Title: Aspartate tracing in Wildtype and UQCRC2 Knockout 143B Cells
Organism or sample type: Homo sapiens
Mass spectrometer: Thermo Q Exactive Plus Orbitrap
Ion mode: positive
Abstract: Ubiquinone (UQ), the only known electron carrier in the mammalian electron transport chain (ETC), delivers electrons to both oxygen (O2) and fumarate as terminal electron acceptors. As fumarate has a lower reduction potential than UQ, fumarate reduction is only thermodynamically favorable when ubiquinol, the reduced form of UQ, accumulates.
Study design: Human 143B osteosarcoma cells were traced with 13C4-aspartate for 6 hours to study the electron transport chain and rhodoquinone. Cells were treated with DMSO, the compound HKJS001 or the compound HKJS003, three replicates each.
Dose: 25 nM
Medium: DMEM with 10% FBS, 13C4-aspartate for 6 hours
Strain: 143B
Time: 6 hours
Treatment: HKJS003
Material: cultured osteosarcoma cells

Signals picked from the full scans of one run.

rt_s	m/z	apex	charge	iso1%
149	185.082	3.6e4	-	-
150	217.107	2.3e5	-	-
150	84.058	5.2e4	-	-
150	120.089	3.9e4	-	-
150	126.128	2.9e4	-	-
151	83.063	6.9e4	-	-
151	74.099	5.9e4	-	-
151	152.100	4.5e4	-	-
151	252.144	3.5e4	-	-
151	173.156	3.3e4	-	-
151	850.782	3.1e4	-	-
151	165.991	3.0e4	-	-
153	179.091	4.9e4	-	-
153	824.767	3.9e4	-	-
153	181.059	3.5e4	-	-
153	230.248	2.7e4	-	-
154	168.123	4.6e4	-	-
154	684.201	3.4e4	-	-
154	251.185	3.3e4	-	-
156	124.039	3.8e4	-	-
156	892.539	3.7e4	-	-
156	787.666	3.1e4	-	-
156	117.960	2.9e4	-	-
157	194.081	7.1e4	-	-
157	143.081	6.3e4	-	-
157	156.980	3.1e4	-	-
157	214.253	3.1e4	-	-
159	327.201	3.6e4	-	-
160	128.107	9.1e4	-	-
160	88.112	6.2e4	-	-
162	130.086	1.7e5	-	-
162	382.041	3.9e4	-	-
162	220.169	3.3e4	-	-
162	458.383	3.1e4	-	-
162	199.170	2.6e4	-	-
163	136.062	2.3e5	-	-
163	88.078	9.1e4	-	-
163	509.184	5.4e4	-	-
163	716.435	3.6e4	-	-
163	214.159	3.1e4	-	-
163	852.797	3.0e4	-	-
163	528.409	2.6e4	-	-
165	120.056	1.1e5	-	-
165	141.102	4.8e4	-	-
165	90.018	3.2e4	-	-
166	332.331	5.6e4	-	-
166	521.326	5.2e4	-	-
168	199.217	3.4e4	-	-
168	611.183	3.1e4	-	-
169	212.105	6.6e4	-	-
169	158.081	4.8e4	-	-
169	199.176	3.7e4	-	-
170	295.226	4.4e4	-	-
170	125.096	4.0e4	-	-
170	202.170	4.0e4	-	-
170	212.164	3.3e4	-	-
172	543.339	4.6e4	-	-
172	270.315	3.7e4	-	-
172	147.080	2.9e4	-	-
173	181.108	4.4e4	-	-
173	165.102	3.5e4	-	-
175	213.138	1.8e5	-	-
175	218.175	1.1e5	-	-
175	173.081	1.1e5	-	-
175	340.393	6.0e4	-	-
175	391.283	5.1e4	-	-
175	848.513	4.6e4	-	-
175	215.150	4.3e4	-	-
175	249.185	3.8e4	-	-
175	440.357	3.7e4	-	-
175	206.154	3.7e4	-	-
175	212.118	3.5e4	-	-
176	191.085	5.2e4	-	-
176	235.205	4.7e4	-	-
176	198.149	4.3e4	-	-
176	316.175	3.6e4	-	-
176	185.128	3.6e4	-	-
176	202.122	3.5e4	-	-
176	458.383	3.4e4	-	-
176	141.983	3.1e4	-	-
176	252.144	2.9e4	-	-
178	120.048	9.6e4	-	-
178	121.065	5.2e4	-	-
178	155.070	4.9e4	-	-
178	114.066	4.9e4	-	-
178	408.222	4.9e4	-	-
178	89.073	4.8e4	-	-
178	304.190	4.2e4	-	-
178	230.248	3.3e4	-	-
178	216.123	2.5e4	-	-
179	235.117	7.5e4	-	-
179	137.025	3.6e4	-	-
181	186.221	6.9e4	-	-
181	182.009	6.8e4	-	-
181	663.452	4.5e4	-	-
181	124.052	4.4e4	-	-
181	200.128	4.1e4	-	-
181	393.297	4.0e4	-	-
181	104.037	3.7e4	-	-
181	95.049	3.1e4	-	-
182	144.065	1.6e5	-	-
182	113.071	7.6e4	-	-
182	150.058	6.5e4	-	-
182	402.212	5.0e4	-	-
182	193.095	4.3e4	-	-
182	160.027	3.9e4	-	-
182	222.148	3.8e4	-	-
182	132.065	3.8e4	-	-
182	149.026	3.0e4	-	-
184	804.487	4.4e4	-	-
184	124.112	4.4e4	-	-
184	134.117	4.2e4	-	-
184	166.097	4.0e4	-	-
184	476.306	3.5e4	-	-
184	100.114	3.2e4	-	-
185	174.055	1.4e5	-	-
185	87.100	7.4e4	-	-
185	168.102	6.4e4	-	-
185	257.149	6.4e4	-	-
185	115.123	5.2e4	-	-
185	187.107	4.7e4	-	-
185	223.169	4.2e4	-	-
185	125.060	3.8e4	-	-
185	76.076	3.7e4	-	-
185	140.070	3.3e4	-	-
185	190.050	2.5e4	-	-
186	192.069	1.1e5	-	-
186	212.105	7.9e4	-	-
186	102.055	4.8e4	-	-
186	209.153	4.4e4	-	-
186	251.185	4.1e4	-	-
186	284.961	4.0e4	-	-
188	98.072	3.5e4	-	-
188	122.071	2.9e4	-	-
189	170.092	9.2e4	-	-
189	97.040	5.2e4	-	-
189	141.102	4.8e4	-	-
189	733.555	2.9e4	-	-
191	116.053	6.7e4	-	-
191	128.143	5.9e4	-	-
191	159.157	4.6e4	-	-
191	99.092	4.6e4	-	-
191	127.112	3.9e4	-	-
191	876.797	3.4e4	-	-
191	223.096	3.4e4	-	-
191	90.018	3.2e4	-	-
192	263.096	1.4e5	-	-
192	488.393	6.2e4	-	-
192	342.300	2.9e4	-	-
194	456.125	6.2e4	-	-
194	191.085	6.0e4	-	-
194	565.352	4.5e4	-	-
194	222.116	4.2e4	-	-
194	165.102	3.6e4	-	-
194	152.100	3.4e4	-	-
194	151.112	3.3e4	-	-
194	177.091	2.8e4	-	-
195	435.166	9.7e4	-	-
195	207.017	4.5e4	-	-
195	290.074	4.5e4	-	-
195	308.279	4.4e4	-	-
195	216.123	4.2e4	-	-
195	131.070	4.1e4	-	-
195	247.173	3.4e4	-	-
195	338.341	3.4e4	-	-
197	148.097	7.7e4	-	-
197	125.096	4.3e4	-	-
197	332.185	3.6e4	-	-
197	173.156	3.5e4	-	-
197	587.365	3.1e4	-	-
198	256.169	8.8e4	-	-
198	355.062	7.8e4	-	-
198	444.404	5.2e4	-	-
198	175.096	4.6e4	-	-
198	107.086	4.5e4	-	-
198	396.331	4.0e4	-	-
198	382.040	3.4e4	-	-
198	211.126	3.2e4	-	-
199	115.054	4.7e4	-	-
199	225.138	4.3e4	-	-
199	304.175	4.3e4	-	-
199	199.170	2.9e4	-	-
201	198.106	7.2e4	-	-
201	109.065	4.6e4	-	-
201	147.091	3.9e4	-	-
201	185.128	3.8e4	-	-
202	366.210	3.8e4	-	-
202	212.033	3.4e4	-	-
202	264.195	2.6e4	-	-
204	133.076	2.5e5	-	-
204	213.138	2.2e5	-	-
204	188.091	2.0e5	-	-
204	170.165	1.1e5	-	-
204	140.126	6.0e4	-	-
204	161.107	5.9e4	-	-
204	231.149	5.3e4	-	-
204	183.149	4.5e4	-	-
204	440.357	3.3e4	-	-
204	82.014	3.3e4	-	-
205	251.185	3.5e4	-	-
205	129.070	2.8e4	-	-
207	256.263	7.1e4	-	-
207	176.037	5.0e4	-	-
207	304.299	3.4e4	-	-
207	184.133	3.0e4	-	-
207	892.538	3.0e4	-	-
208	760.460	4.6e4	-	-
208	364.226	3.2e4	-	-
210	147.076	5.5e4	-	-
210	74.099	5.4e4	-	-
210	270.214	4.4e4	-	-
210	716.435	4.1e4	-	-
210	212.081	3.5e4	-	-
210	185.082	3.4e4	-	-
210	151.112	3.4e4	-	-
210	117.139	3.2e4	-	-
210	168.123	3.0e4	-	-
211	215.094	4.6e4	-	-
211	352.305	3.9e4	-	-
211	73.029	3.5e4	-	-
211	76.076	3.3e4	-	-
211	193.143	3.3e4	-	-
213	134.071	3.8e4	-	-
213	249.184	3.7e4	-	-
213	97.040	3.2e4	-	-
214	134.081	7.1e4	-	-
214	358.233	4.5e4	-	-
214	256.175	4.2e4	-	-
214	244.154	3.9e4	-	-
216	536.164	5.8e4	-	-
216	206.117	4.7e4	-	-
216	198.112	3.7e4	-	-
216	517.428	3.5e4	-	-
216	848.512	3.5e4	-	-
216	733.554	3.1e4	-	-
216	185.117	2.6e4	-	-
217	171.144	1.3e5	-	-
217	253.216	5.0e4	-	-
217	179.091	4.3e4	-	-
218	137.025	3.6e4	-	-
218	115.112	3.3e4	-	-
218	215.127	2.9e4	-	-
220	170.073	8.0e4	-	-
220	147.091	4.4e4	-	-
220	437.164	3.9e4	-	-
220	214.253	3.3e4	-	-
221	167.106	5.1e4	-	-
221	290.074	3.9e4	-	-
221	127.074	2.9e4	-	-
223	435.166	8.5e4	-	-
223	230.247	6.8e4	-	-
223	176.143	5.9e4	-	-
223	228.268	5.4e4	-	-
223	105.954	5.1e4	-	-
223	444.404	5.1e4	-	-
223	267.195	4.6e4	-	-
223	521.326	3.7e4	-	-
223	198.149	2.9e4	-	-
223	134.117	2.8e4	-	-
224	170.087	8.5e4	-	-
224	198.106	5.4e4	-	-
224	88.079	5.0e4	-	-
224	261.121	4.1e4	-	-
224	165.138	3.8e4	-	-
224	165.091	3.6e4	-	-
224	185.128	3.3e4	-	-
226	170.073	1.2e5	-	-
226	88.078	8.8e4	-	-
226	93.045	5.6e4	-	-
226	161.107	4.7e4	-	-
226	214.159	3.5e4	-	-
226	178.159	3.5e4	-	-
226	104.037	3.5e4	-	-
226	89.073	3.3e4	-	-
226	170.092	3.2e4	-	-
226	163.123	2.9e4	-	-
227	124.076	2.7e5	-	-
227	171.078	8.1e4	-	-
227	198.128	6.7e4	-	-
227	287.080	4.8e4	-	-
227	327.201	4.2e4	-	-
227	202.122	3.7e4	-	-
227	804.487	3.7e4	-	-
227	760.460	3.5e4	-	-
227	284.961	3.4e4	-	-
227	396.331	3.3e4	-	-
229	145.985	1.1e5	-	-
229	79.024	1.0e5	-	-
229	209.107	5.8e4	-	-
229	171.156	5.5e4	-	-
229	222.148	5.0e4	-	-
229	231.149	4.6e4	-	-
229	106.065	4.5e4	-	-
229	75.094	3.7e4	-	-
229	110.097	3.2e4	-	-
230	196.077	1.2e5	-	-
230	274.054	4.6e4	-	-
230	123.117	4.1e4	-	-
230	195.081	3.6e4	-	-
230	148.075	3.6e4	-	-
230	251.185	3.6e4	-	-
230	206.190	3.3e4	-	-
232	85.029	4.8e4	-	-
232	708.509	4.4e4	-	-
232	206.154	4.2e4	-	-
232	565.352	3.8e4	-	-
232	216.123	3.6e4	-	-
232	203.183	3.0e4	-	-
232	155.070	2.9e4	-	-
233	170.154	6.4e4	-	-
233	271.226	3.9e4	-	-
233	82.065	3.1e4	-	-
233	95.049	2.7e4	-	-
233	134.096	2.7e4	-	-
234	391.283	4.7e4	-	-
234	235.205	3.7e4	-	-
234	364.226	3.3e4	-	-
234	892.538	3.0e4	-	-
234	213.185	2.8e4	-	-
234	672.408	2.8e4	-	-
236	229.154	7.0e4	-	-
236	166.097	4.0e4	-	-
236	134.071	3.8e4	-	-
237	139.086	4.2e4	-	-
237	204.138	3.8e4	-	-
237	338.341	3.6e4	-	-
237	265.216	3.1e4	-	-
237	199.170	2.9e4	-	-
239	168.065	1.7e5	-	-
239	200.237	3.7e4	-	-
239	122.060	3.6e4	-	-
239	126.128	3.3e4	-	-
239	151.061	2.8e4	-	-
240	171.156	5.0e4	-	-
240	168.123	3.4e4	-	-
240	76.076	3.2e4	-	-
240	191.085	2.7e4	-	-
242	212.084	1.1e5	-	-
242	128.953	6.6e4	-	-
242	115.054	4.1e4	-	-
242	267.195	3.7e4	-	-
242	122.071	3.6e4	-	-
242	304.299	3.1e4	-	-
242	211.169	2.3e4	-	-
243	212.105	1.0e5	-	-
243	138.055	5.9e4	-	-
243	172.042	4.8e4	-	-
243	117.960	4.7e4	-	-
243	156.981	3.9e4	-	-
243	198.149	3.5e4	-	-
243	137.025	2.9e4	-	-
245	110.071	5.9e4	-	-
245	97.040	3.7e4	-	-
245	173.165	3.6e4	-	-
245	73.029	3.0e4	-	-
245	129.070	2.8e4	-	-
246	201.098	1.2e5	-	-
246	212.103	8.4e4	-	-
246	217.107	4.2e4	-	-
246	269.160	3.8e4	-	-
246	280.263	3.3e4	-	-
246	132.065	3.3e4	-	-
246	461.138	2.9e4	-	-
246	804.487	2.8e4	-	-
248	393.296	4.5e4	-	-
248	144.927	3.5e4	-	-
248	227.127	3.2e4	-	-
249	193.094	5.4e4	-	-
249	199.096	4.6e4	-	-
249	126.055	4.3e4	-	-
249	223.169	3.3e4	-	-
249	684.201	3.1e4	-	-
249	214.180	3.1e4	-	-
250	201.112	2.8e4	-	-
252	335.105	1.2e5	-	-
252	234.185	5.2e4	-	-
252	136.076	4.3e4	-	-
253	88.073	5.4e4	-	-
253	446.167	3.1e4	-	-
255	197.128	5.5e4	-	-
255	244.097	5.1e4	-	-
255	257.113	3.5e4	-	-
255	179.118	3.2e4	-	-
256	171.156	5.8e4	-	-
256	212.109	4.2e4	-	-
256	125.096	3.4e4	-	-
258	87.056	8.8e4	-	-
258	341.120	5.6e4	-	-
258	261.120	4.7e4	-	-
258	267.195	4.2e4	-	-
258	246.181	4.1e4	-	-
258	104.037	3.4e4	-	-
258	237.184	3.1e4	-	-
258	364.226	3.1e4	-	-
259	133.076	2.2e5	-	-
259	364.196	6.9e4	-	-
259	112.051	5.1e4	-	-
259	181.059	4.4e4	-	-
259	105.954	4.3e4	-	-
259	99.092	4.2e4	-	-
